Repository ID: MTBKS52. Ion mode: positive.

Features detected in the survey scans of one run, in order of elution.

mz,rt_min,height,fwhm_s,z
674.649,17.76,5.2e1,42,-
688.661,17.76,4.5e1,4,-
549.502,17.76,4.3e1,3,-
587.512,17.76,3.8e1,9,-
593.581,17.76,3.8e1,4,-
619.596,17.76,3.6e1,4,-
690.687,17.76,3.5e1,5,-
661.640,17.76,3.4e1,6,-
597.505,17.76,2.4e1,5,-
465.416,17.76,1.8e1,6,-
493.438,17.76,1.7e1,4,-
553.542,17.77,4.8e1,8,-
595.601,17.77,4.3e1,5,-
496.475,17.77,2.9e1,4,-
327.247,17.77,1.6e1,4,-
424.371,17.77,1.4e1,3,-
526.527,17.77,5.1e1,14,-
385.288,17.77,3.2e1,9,-
497.479,17.77,2.0e1,8,-
581.569,17.78,4.3e1,2,-
685.639,17.78,2.2e1,3,-
665.445,17.78,1.5e1,3,-
313.231,17.79,3.8e1,3,-
322.298,17.79,1.3e1,4,-
651.664,17.81,3.8e1,3,-
108.961,17.83,2.2e1,9,-
124.959,17.84,3.0e1,4,-
127.968,17.84,2.3e1,4,-
163.991,17.85,3.0e1,4,-
199.984,17.85,2.6e1,2,-
153.982,17.86,3.9e1,3,-
271.879,17.86,3.3e1,4,-
253.908,17.88,4.7e1,5,-
459.727,17.88,1.9e1,3,-
568.625,17.88,9.1e0,3,-
353.828,17.88,4.7e1,4,-
396.729,17.88,3.8e1,4,-
354.833,17.88,3.6e1,3,-
217.867,17.88,2.1e1,5,-
253.904,17.89,5.3e1,4,-
293.852,17.89,4.6e1,4,-
370.828,17.89,4.1e1,4,-
398.763,17.89,1.6e1,4,-
248.854,17.89,1.6e1,4,-
145.935,17.90,4.4e1,7,-
348.786,17.90,3.0e1,3,-
111.518,17.90,1.9e1,7,-
389.797,17.90,1.6e1,4,-
434.720,17.91,3.5e1,4,-
259.887,17.92,4.2e1,5,-
299.899,17.92,3.4e1,2,-
525.690,17.92,9.1e0,3,-
153.979,17.93,3.3e1,5,-
155.993,17.93,3.2e1,3,-
300.898,17.93,2.9e1,7,-
257.891,17.93,9.1e0,3,-
100.009,17.93,9.1e0,10,-
102.507,17.94,1.5e1,3,-
537.698,17.94,1.1e1,4,-
144.983,17.94,3.4e1,2,-
152.997,17.94,2.5e1,4,-
163.988,17.94,2.3e1,4,-
318.797,17.94,1.6e1,3,-
185.923,17.94,1.2e1,4,-
138.996,17.95,1.9e1,2,-
153.946,17.95,1.8e1,6,-
299.903,17.96,4.2e1,7,-
270.888,17.97,4.0e1,5,-
262.853,17.97,2.9e1,6,-
127.967,17.97,2.1e1,4,-
208.419,17.97,1.2e1,4,-
407.791,17.97,8.1e0,4,-
260.872,17.98,4.5e1,5,-
110.519,17.98,4.1e1,12,-
406.794,17.98,2.4e1,4,-
125.470,17.98,1.6e1,4,-
103.956,17.98,1.0e1,8,-
100.014,17.98,8.1e0,6,-
276.893,17.99,3.4e1,9,-
146.975,17.99,2.6e1,7,-
291.868,17.99,1.9e1,4,-
510.833,17.99,8.1e0,4,-
597.645,17.99,2.0e1,4,-
180.988,17.99,2.0e1,14,-
375.797,17.99,1.7e1,7,-
148.469,17.99,1.6e1,7,-
481.715,17.99,1.4e1,5,-
273.899,17.99,1.4e1,3,-
163.990,17.99,1.2e1,4,-
512.822,18.00,4.5e1,6,-
304.891,18.00,4.2e1,3,-
185.985,18.00,3.6e1,17,-
238.370,18.00,2.2e1,3,-
176.973,18.00,1.6e1,4,-
223.985,18.00,1.4e1,4,-
318.789,18.01,2.8e1,5,-
144.983,18.01,2.8e1,4,-
184.983,18.01,2.7e1,11,-
305.896,18.01,2.2e1,6,-
169.981,18.02,4.4e1,7,-
